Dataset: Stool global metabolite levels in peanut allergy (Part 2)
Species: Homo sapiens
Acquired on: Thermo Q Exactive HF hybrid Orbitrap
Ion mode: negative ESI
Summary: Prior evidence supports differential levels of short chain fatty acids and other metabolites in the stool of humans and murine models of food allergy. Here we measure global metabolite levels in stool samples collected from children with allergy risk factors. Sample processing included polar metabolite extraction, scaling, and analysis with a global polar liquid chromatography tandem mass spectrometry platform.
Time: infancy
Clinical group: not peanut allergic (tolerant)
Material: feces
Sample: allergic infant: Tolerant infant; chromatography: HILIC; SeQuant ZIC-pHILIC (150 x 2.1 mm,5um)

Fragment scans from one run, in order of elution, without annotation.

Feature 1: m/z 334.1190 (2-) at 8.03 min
[334.1200, 100]
[188.0610, 5]
[71.0128, 2]
[145.0505, 2]
[60.0128, 2]
[83.0125, 1]
[170.0500, 1]
[73.0284, 1]
[244.0871, 1]
[83.0491, 1]

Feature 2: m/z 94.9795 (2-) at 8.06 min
[76.9690, 100]
[94.9797, 42]

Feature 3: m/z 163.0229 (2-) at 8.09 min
[73.0285, 100]
[145.0500, 77]
[99.0442, 21]
[71.0128, 11]
[81.0336, 11]
[83.0128, 9]
[83.0493, 4]
[101.0235, 4]

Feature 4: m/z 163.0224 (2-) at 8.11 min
[73.0285, 100]
[145.0500, 82]
[99.0442, 22]
[71.0128, 10]
[81.0336, 10]
[83.0128, 9]
[83.0491, 5]
[101.0235, 4]

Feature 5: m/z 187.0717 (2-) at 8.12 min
[187.0724, 100]
[145.0613, 73]
[127.0505, 71]
[125.0712, 67]
[58.0288, 39]
[169.0615, 34]
[143.0816, 12]
[128.0347, 12]
[101.0706, 8]
[84.0443, 3]
[133.4395, 3]
[86.3616, 2]
[81.0180, 2]

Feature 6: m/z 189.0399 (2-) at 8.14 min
[129.0186, 100]
[189.0403, 46]
[174.0167, 27]
[99.0078, 17]

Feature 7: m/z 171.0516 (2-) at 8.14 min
[111.0191, 100]
[128.0458, 71]
[59.0240, 13]
[99.0192, 10]

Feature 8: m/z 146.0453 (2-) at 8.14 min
[74.0237, 100]
[116.0344, 46]
[84.0445, 38]
[146.0449, 31]
[98.0237, 26]
[104.0341, 15]
[70.0285, 13]
[72.0440, 8]
[73.0281, 4]
[57.0333, 4]
[133.5578, 4]

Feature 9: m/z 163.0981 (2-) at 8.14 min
[73.0285, 100]
[145.0500, 90]
[99.0442, 22]
[81.0337, 11]
[71.0128, 11]
[83.0128, 10]
[83.0493, 6]
[101.0234, 4]

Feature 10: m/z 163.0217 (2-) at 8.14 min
[73.0285, 100]
[145.0500, 88]
[99.0442, 22]
[81.0335, 11]
[71.0128, 11]
[83.0129, 10]
[83.0492, 5]
[101.0234, 4]

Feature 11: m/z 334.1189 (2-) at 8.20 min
[334.1201, 100]
[188.0611, 5]
[60.0126, 2]
[71.0126, 2]
[145.0496, 2]
[170.0501, 2]
[73.0283, 1]
[163.0606, 1]
[84.7393, 1]
[133.5531, 1]
[77.5811, 1]
[83.0126, 1]
[155.7786, 1]
[107.8791, 1]

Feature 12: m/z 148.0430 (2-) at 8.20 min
[148.0431, 100]
[100.0391, 37]
[54.1226, 12]
[107.8707, 11]
[133.3755, 11]
[155.5734, 10]
[71.3080, 9]
[58.9306, 8]
[81.1068, 8]
[155.5597, 7]
[74.2964, 7]
[77.6434, 7]
[77.6225, 7]
[84.6463, 7]

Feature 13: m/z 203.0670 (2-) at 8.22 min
[116.0497, 100]
[159.0922, 34]
[74.0237, 28]
[142.0655, 25]
[173.0564, 23]
[72.0080, 19]
[87.0554, 12]
[186.0558, 6]
[129.0662, 4]

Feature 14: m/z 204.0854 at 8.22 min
[204.0860, 100]
[117.0531, 45]
[116.0497, 19]
[160.0961, 17]
[74.0236, 14]
[160.0400, 14]
[143.0689, 13]
[72.0082, 8]
[174.0602, 6]
[187.0586, 4]
[159.0312, 3]
[75.0268, 2]
[87.0549, 2]
[142.0650, 2]

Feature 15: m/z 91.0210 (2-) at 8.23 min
[74.9898, 100]
[93.0004, 69]
[91.0212, 17]
[59.9663, 12]
[75.9613, 5]

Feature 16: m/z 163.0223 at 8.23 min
[73.0285, 100]
[145.0500, 85]
[99.0442, 23]
[81.0336, 11]
[71.0128, 11]
[83.0129, 10]
[83.0492, 4]
[101.0235, 4]

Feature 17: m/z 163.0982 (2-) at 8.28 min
[73.0285, 100]
[145.0500, 80]
[99.0442, 20]
[81.0335, 11]
[71.0128, 10]
[83.0128, 9]
[83.0495, 4]
[101.0235, 4]

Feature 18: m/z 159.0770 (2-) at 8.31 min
[159.0772, 100]
[88.0394, 43]
[115.0867, 27]
[87.0549, 5]
[98.0596, 4]
[116.0702, 4]
[72.0441, 1]

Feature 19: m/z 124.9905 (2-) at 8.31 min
[124.9906, 100]
[79.9563, 49]
[94.9799, 29]
[106.9799, 9]
[122.9751, 1]

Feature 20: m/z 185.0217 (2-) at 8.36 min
[110.9844, 100]
[78.9580, 90]
[185.0219, 84]
[152.9951, 9]
[72.9921, 6]

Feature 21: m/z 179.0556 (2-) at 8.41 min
[179.0558, 100]
[75.0078, 41]
[161.0450, 11]
[143.0343, 5]
[59.0128, 4]
[72.9921, 3]
[73.0284, 3]
[87.0078, 2]
[81.0334, 2]
[99.0079, 2]
[125.0237, 2]
[71.0491, 1]

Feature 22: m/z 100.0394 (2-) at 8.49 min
[100.0396, 100]
[72.0079, 58]
[77.5369, 52]
[107.8822, 48]
[77.5602, 43]
[96.2309, 43]
[77.6844, 41]
[86.3644, 40]
[84.9085, 40]
[77.6126, 39]
[71.3443, 39]
[74.2993, 39]
[81.1733, 38]
[68.4599, 38]

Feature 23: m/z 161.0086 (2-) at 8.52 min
[99.0078, 100]
[71.0128, 58]
[161.0085, 7]
[143.0336, 6]
[99.0436, 5]
[87.0072, 4]
[68.9969, 3]
[73.0283, 3]

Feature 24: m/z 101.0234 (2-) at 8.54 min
[56.9947, 100]
[55.0179, 96]
[60.9917, 77]
[83.0126, 29]
[86.3517, 21]
[64.4078, 18]
[101.0225, 17]
[84.2084, 16]
[70.6856, 14]
[65.5252, 13]

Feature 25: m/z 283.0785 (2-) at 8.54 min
[61.9873, 100]

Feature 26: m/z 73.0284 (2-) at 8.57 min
[73.0285, 100]
[77.7436, 1]
[77.1927, 1]
[80.6655, 1]
[77.0345, 1]
[84.3419, 1]
[88.3145, 1]
[63.6213, 1]
[64.4143, 1]
[65.8545, 1]
[54.1259, 1]

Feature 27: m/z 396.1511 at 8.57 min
[396.1517, 100]
[59.0128, 29]
[101.0234, 20]
[71.0129, 17]
[89.0235, 16]
[234.0987, 15]
[113.0237, 8]
[119.0340, 7]
[95.0128, 7]
[161.0456, 6]
[136.0396, 5]
[168.0660, 4]
[85.0281, 3]
[179.0560, 3]

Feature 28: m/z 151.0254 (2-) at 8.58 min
[151.0256, 100]
[108.0194, 25]
[126.0301, 2]

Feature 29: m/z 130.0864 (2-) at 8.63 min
[130.0865, 100]
[133.6872, 1]
[96.2115, 1]
[77.7479, 1]
[54.1214, 1]
[74.3459, 1]
[74.6989, 1]
[71.4027, 1]
[77.7990, 1]
[56.6948, 1]
[138.0645, 1]
[77.8099, 1]
[74.3858, 1]
[51.9000, 1]

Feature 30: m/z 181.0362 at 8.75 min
[181.0365, 100]
[138.0302, 7]
[110.0352, 7]
[156.0410, 4]
[83.0240, 2]
[137.0598, 1]
[155.8841, 1]
[107.8715, 1]

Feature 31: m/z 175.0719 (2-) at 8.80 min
[132.0659, 100]
[86.0602, 11]
[175.0727, 5]

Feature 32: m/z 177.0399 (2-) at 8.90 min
[71.0128, 100]
[115.0391, 91]
[59.0128, 47]
[87.0078, 28]
[177.0404, 22]
[97.0287, 17]
[134.0702, 9]
[72.9919, 9]
[85.0283, 8]
[103.0026, 6]
[73.0284, 6]

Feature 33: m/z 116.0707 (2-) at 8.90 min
[116.0708, 100]
[77.9383, 3]
[133.6074, 3]
[98.0239, 3]
[77.5626, 2]
[84.8935, 2]
[77.4523, 2]
[97.5360, 2]
[84.5577, 2]
[64.4122, 2]
[71.1230, 2]
[88.7386, 2]
[77.4984, 2]
[96.2189, 2]

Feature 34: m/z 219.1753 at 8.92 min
[219.1755, 100]
[131.0452, 8]
[175.0720, 4]
[74.0234, 1]
[157.0618, 1]
[92.8892, 1]
[155.8187, 1]
[80.9139, 1]
[133.0643, 1]
[77.9413, 1]
[157.0756, 1]
[70.9380, 1]
[72.9466, 1]

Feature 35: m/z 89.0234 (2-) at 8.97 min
[89.0234, 100]
[71.0125, 6]
[59.0124, 4]
[76.9027, 1]
[84.0766, 1]
[80.3807, 1]
[84.1054, 1]
[107.8711, 1]
[87.0074, 1]
[77.0543, 1]
[80.3586, 1]
[76.8972, 1]
[70.6616, 1]
[76.9080, 1]

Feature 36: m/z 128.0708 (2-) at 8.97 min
[128.0709, 100]
[92.8699, 1]
[97.4826, 1]
[77.4235, 1]
[133.5963, 1]
[92.8635, 1]
[77.4633, 1]
[74.1896, 1]
[77.4492, 1]
[84.6471, 1]
[68.2378, 1]
[96.2158, 1]
[125.2950, 1]
[77.8141, 1]

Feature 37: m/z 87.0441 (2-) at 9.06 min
[87.0442, 100]
[97.5294, 5]
[96.2184, 5]
[77.6495, 5]
[74.2111, 5]
[58.9327, 4]
[71.2070, 4]
[101.4395, 4]
[77.9361, 4]
[54.1237, 4]
[54.8741, 3]

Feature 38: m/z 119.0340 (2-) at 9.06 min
[59.0128, 100]
[119.0335, 20]
[133.5850, 8]
[71.0125, 7]
[54.1249, 7]
[77.5860, 6]
[77.7452, 6]
[86.3608, 6]
[64.4125, 6]
[77.9384, 6]
[77.5272, 5]
[77.8009, 5]
[77.5969, 5]
[107.8753, 5]

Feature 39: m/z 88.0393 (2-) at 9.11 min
[88.0394, 100]
[59.0128, 18]
[83.9181, 3]
[83.7855, 3]
[106.6764, 3]
[83.8116, 3]
[76.9000, 3]
[83.8252, 2]
[92.1684, 2]
[98.0510, 2]
[96.4818, 2]
[107.8709, 2]
[91.9491, 2]
[107.8785, 2]

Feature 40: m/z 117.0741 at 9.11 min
[117.0743, 100]
[71.0491, 3]
[83.8757, 2]
[91.8593, 2]
[58.9359, 2]
[77.9438, 2]
[92.0555, 2]
[107.8754, 2]
[80.0266, 2]

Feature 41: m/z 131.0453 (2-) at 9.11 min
[88.0394, 100]
[85.0648, 4]

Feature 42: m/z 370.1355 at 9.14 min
[149.0449, 100]
[59.0128, 5]
[131.0346, 3]

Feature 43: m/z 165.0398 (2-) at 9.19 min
[165.0400, 100]
[75.0077, 88]
[129.0185, 20]
[59.0129, 5]
[71.0127, 5]
[147.0294, 4]
[117.0551, 4]
[55.0178, 3]
[72.9921, 3]
[147.0659, 3]

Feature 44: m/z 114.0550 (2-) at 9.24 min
[114.0552, 100]
[66.0337, 2]
[133.7022, 1]
[70.6924, 1]
[81.1878, 1]
[71.3544, 1]
[88.8937, 1]
[77.8110, 1]
[81.1803, 1]
[77.5790, 1]
[77.6759, 1]
[77.8214, 1]
[128.6015, 1]
[74.4072, 1]

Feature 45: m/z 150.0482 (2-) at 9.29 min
[150.0484, 100]
[132.0377, 33]
[59.0128, 22]
[60.0161, 17]
[86.0317, 6]
[81.1220, 2]
[74.2790, 2]
[74.3790, 2]
[54.1258, 2]
[77.5725, 2]
[93.1588, 1]
[77.5201, 1]
[133.5777, 1]
[77.4512, 1]

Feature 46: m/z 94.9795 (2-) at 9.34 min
[76.9690, 100]
[94.9797, 42]

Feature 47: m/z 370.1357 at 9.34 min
[149.0449, 100]
[59.0128, 5]
[131.0341, 3]

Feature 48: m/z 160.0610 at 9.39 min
[142.0502, 100]
[72.9921, 20]
[98.0602, 17]
[96.0445, 9]
[114.0627, 6]
[100.0388, 5]
[158.0527, 4]
[116.0781, 4]

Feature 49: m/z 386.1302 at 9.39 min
[165.0400, 100]
[75.0077, 13]
[300.3761, 4]

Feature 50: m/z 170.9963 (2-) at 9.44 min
[170.9965, 100]
[96.9592, 44]
[127.0504, 4]
[59.0129, 3]
[79.9563, 2]
[153.0305, 2]
[72.9916, 1]

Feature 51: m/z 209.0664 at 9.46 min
[209.0669, 100]
[87.0077, 50]
[129.0186, 40]
[59.0128, 14]
[159.0291, 13]
[85.0284, 11]
[99.0078, 9]
[57.0335, 7]
[115.0391, 7]
[89.0236, 7]
[71.0127, 7]
[83.0127, 6]
[55.0176, 4]

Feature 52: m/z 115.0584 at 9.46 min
[115.0587, 100]
[77.9386, 2]
[83.9056, 2]
[87.9379, 1]
[83.9305, 1]
[83.9825, 1]
[83.9114, 1]
[92.0802, 1]
[61.9532, 1]
[84.0249, 1]

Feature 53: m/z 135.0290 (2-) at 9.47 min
[75.0078, 100]
[135.0292, 78]
[72.9921, 10]
[117.0184, 9]
[59.0128, 8]
[71.0126, 5]

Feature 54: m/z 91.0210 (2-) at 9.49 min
[74.9898, 100]
[93.0004, 72]
[91.0212, 19]
[59.9662, 12]
[75.9612, 6]

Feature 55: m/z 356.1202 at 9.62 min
[135.0292, 100]
[75.0077, 13]

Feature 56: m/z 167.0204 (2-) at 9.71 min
[167.0207, 100]
[124.0145, 24]
[96.0194, 5]
[69.0084, 4]
[142.0251, 1]
[97.0033, 1]
[122.9665, 1]

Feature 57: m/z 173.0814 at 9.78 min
[173.0815, 100]
[111.0806, 85]
[83.0489, 6]
[129.0912, 3]

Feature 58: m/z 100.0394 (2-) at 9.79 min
[71.0287, 100]
[77.3354, 94]
[71.0370, 84]
[84.5494, 83]
[64.4153, 82]
[84.5323, 82]
[92.7568, 81]
[72.0078, 78]
[74.0795, 77]
[84.6372, 75]
[71.0249, 73]
[77.3497, 73]
[86.3641, 73]
[92.0229, 70]

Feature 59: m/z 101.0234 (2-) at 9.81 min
[56.9947, 100]
[60.9916, 54]
[55.0176, 21]
[84.6507, 12]
[70.6947, 12]
[86.3608, 12]
[107.8759, 12]
[58.9347, 11]
[71.3449, 11]
[77.2743, 10]
[77.4497, 10]
[74.1835, 9]
[77.4443, 9]
[74.0247, 9]

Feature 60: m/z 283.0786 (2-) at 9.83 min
[61.9873, 100]

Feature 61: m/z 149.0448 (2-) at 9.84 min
[59.0128, 100]
[149.0453, 47]
[101.0233, 40]
[83.0127, 11]
[131.0344, 11]
[73.0281, 9]
[71.0126, 6]
[77.9448, 5]
[156.0651, 5]
[76.9717, 5]
[133.8095, 5]
[57.0332, 5]
[84.0421, 4]
[121.7893, 4]

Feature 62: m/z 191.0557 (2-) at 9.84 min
[191.0559, 100]
[85.0285, 11]
[99.0077, 5]
[93.0339, 4]
[173.0455, 3]
[117.0185, 3]
[111.0441, 3]
[72.9919, 2]
[87.0076, 2]
[127.0392, 1]
[59.0126, 1]
[129.0188, 1]
[133.5036, 1]
[109.0282, 1]

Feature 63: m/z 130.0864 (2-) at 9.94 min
[130.0866, 100]
[121.7822, 2]
[77.4098, 2]
[133.5508, 2]
[77.3776, 2]
[96.2195, 2]
[102.4377, 2]
[107.8783, 2]
[77.4778, 2]
[71.1074, 2]
[84.7508, 2]
[77.7346, 2]
[70.6945, 2]
[77.4832, 2]

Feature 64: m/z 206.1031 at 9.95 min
[60.9921, 100]
[85.0285, 12]
[144.1023, 10]
[114.0550, 4]

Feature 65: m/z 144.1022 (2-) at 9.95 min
[144.1023, 100]
[155.5591, 2]
[133.3604, 2]
[86.3578, 2]
[77.3953, 2]
[77.3355, 2]
[77.5261, 2]
[77.9385, 1]
[77.4071, 1]
[80.8844, 1]
[107.8713, 1]
[121.7758, 1]
[77.3617, 1]
[77.4801, 1]

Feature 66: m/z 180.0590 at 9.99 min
[180.0592, 100]
[162.0485, 54]
[59.0128, 13]
[86.0320, 12]
[132.0375, 10]
[60.0158, 5]
[75.0076, 5]
[90.0264, 5]
[85.0283, 5]
[89.0230, 4]
[98.0316, 4]
[71.0128, 4]
[72.0161, 2]
[76.0109, 2]

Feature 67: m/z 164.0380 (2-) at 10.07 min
[164.0383, 100]
[100.0394, 89]
[79.9564, 63]
[76.9692, 61]
[63.9614, 48]
[147.0443, 27]
[72.0078, 16]
[60.9742, 7]
[149.0145, 6]
[121.7967, 5]
[74.0314, 5]
[146.0526, 5]
[77.6356, 5]
[155.9669, 4]

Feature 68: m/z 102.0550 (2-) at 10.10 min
[102.0551, 100]
[107.8895, 2]
[76.6981, 1]
[80.1211, 1]
[83.7518, 1]
[73.4932, 1]
[70.5587, 1]
[73.4977, 1]
[80.1434, 1]
[83.8199, 1]
[106.6832, 1]
[73.5360, 1]
[54.1315, 1]
[83.7971, 1]

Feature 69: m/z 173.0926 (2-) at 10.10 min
[173.0928, 100]
[131.0818, 43]
[58.0288, 8]
[129.1022, 4]
[113.0711, 2]
[86.3683, 1]

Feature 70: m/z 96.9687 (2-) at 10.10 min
[78.9656, 100]
[76.9684, 36]
[60.9917, 28]
[58.9381, 9]
[70.7001, 9]
[83.7480, 8]
[83.8160, 7]
[87.6764, 7]
[83.7045, 7]
[70.3458, 7]
[76.6830, 7]
[83.7155, 7]
[87.7613, 6]
[73.4259, 6]

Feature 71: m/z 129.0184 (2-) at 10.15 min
[85.0284, 100]
[129.0180, 14]
[133.6029, 5]
[107.8809, 4]
[58.9378, 3]

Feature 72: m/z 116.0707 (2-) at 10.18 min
[116.0708, 100]
[77.9445, 4]
[74.3505, 3]
[121.7896, 3]
[77.7094, 3]
[70.6966, 3]
[133.6745, 3]
[77.6169, 3]
[77.6859, 3]
[88.7771, 3]
[77.5334, 3]
[120.0606, 3]
[77.5772, 3]
[81.0611, 3]

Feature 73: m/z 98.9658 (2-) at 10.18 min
[60.9918, 100]
[84.1523, 23]
[78.9644, 21]
[62.6176, 20]
[54.1267, 19]
[80.3361, 18]
[115.9241, 18]
[58.9345, 18]
[118.8548, 17]
[107.5124, 17]
[51.7266, 15]
[74.3389, 15]
[70.6951, 14]

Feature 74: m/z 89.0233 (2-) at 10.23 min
[89.0234, 100]
[86.3662, 2]
[107.8830, 1]
[77.9453, 1]
[77.3316, 1]
[77.3831, 1]
[87.0075, 1]
[96.2293, 1]
[70.6984, 1]
[71.0126, 1]
[71.1502, 1]
[84.5769, 1]
[71.0241, 1]
[74.2368, 1]

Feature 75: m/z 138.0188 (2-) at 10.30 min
[94.0289, 100]
[138.0188, 30]
[66.0339, 11]

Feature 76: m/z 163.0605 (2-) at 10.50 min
[163.0607, 100]
[145.0500, 26]
[73.0285, 25]
[143.0342, 20]
[71.0128, 17]
[85.0284, 9]
[59.0127, 8]
[109.0286, 8]
[125.0235, 6]
[99.0442, 5]
[101.0234, 4]
[87.0076, 4]
[81.0333, 3]
[155.8227, 2]

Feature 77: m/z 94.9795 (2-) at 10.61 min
[76.9690, 100]
[94.9796, 42]

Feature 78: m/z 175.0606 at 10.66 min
[175.0609, 100]
[73.0285, 17]
[95.0494, 6]
[111.0435, 2]
[113.0226, 2]
[85.0280, 1]
[157.0492, 1]
[113.0592, 1]
[129.0539, 1]
[131.0335, 1]
[93.0332, 1]
[131.0451, 1]

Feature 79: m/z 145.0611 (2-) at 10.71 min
[101.0711, 100]
[145.0611, 96]
[127.0502, 59]
[85.0285, 27]
[109.0282, 23]
[125.0234, 20]
[127.0397, 8]
[109.0401, 8]
[73.0283, 8]
[69.0334, 7]
[71.0129, 7]
[84.0443, 7]
[119.5991, 5]
[107.8762, 5]

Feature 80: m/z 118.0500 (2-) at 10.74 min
[74.0237, 100]
[72.0080, 64]
[118.0499, 43]
[121.7933, 4]
[77.9479, 4]
[84.1533, 3]
[80.4561, 3]

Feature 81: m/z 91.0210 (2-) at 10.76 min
[74.9898, 100]
[93.0004, 71]
[91.0211, 20]
[59.9662, 12]
[75.9609, 4]

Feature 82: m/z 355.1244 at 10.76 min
[175.0608, 100]
[73.0285, 10]

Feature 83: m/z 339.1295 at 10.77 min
[175.0609, 100]
[73.0285, 10]
[95.0495, 4]

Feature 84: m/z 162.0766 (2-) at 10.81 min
[144.0659, 100]
[162.0767, 82]
[82.0652, 36]
[73.0285, 14]
[100.0395, 12]
[126.0553, 9]
[87.0441, 7]
[71.0126, 5]
[143.0342, 3]
[72.0080, 3]

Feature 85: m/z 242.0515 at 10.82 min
[61.9873, 100]

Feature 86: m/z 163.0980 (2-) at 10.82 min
[143.0342, 100]
[71.0128, 85]
[145.0500, 71]
[85.0285, 57]
[59.0128, 49]
[109.0285, 38]
[125.0236, 32]
[73.0284, 31]
[87.0078, 27]
[101.0235, 26]
[97.0286, 12]
[81.0338, 9]
[113.0236, 9]
[69.0335, 9]

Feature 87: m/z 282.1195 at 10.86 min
[118.0501, 100]
[74.0237, 11]
[72.0080, 7]

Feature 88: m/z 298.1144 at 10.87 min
[118.0501, 100]
[74.0237, 11]
[72.0081, 6]

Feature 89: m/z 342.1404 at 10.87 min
[162.0767, 100]
[144.0660, 12]

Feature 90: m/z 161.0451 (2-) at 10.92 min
[161.0450, 100]
[101.0235, 78]
[99.0442, 32]
[71.0127, 29]
[71.0491, 27]
[113.0234, 19]
[85.0285, 17]
[143.0342, 16]
[87.0078, 14]
[59.0128, 10]
[95.0129, 8]
[117.0545, 7]
[73.0283, 6]

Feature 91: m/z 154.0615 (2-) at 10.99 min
[154.0616, 100]
[93.0448, 29]
[137.0348, 22]
[110.0713, 7]
[72.0080, 5]
[136.0506, 5]
[81.0446, 5]
[80.0370, 4]
[108.0552, 4]
[67.0287, 3]
[109.0396, 1]
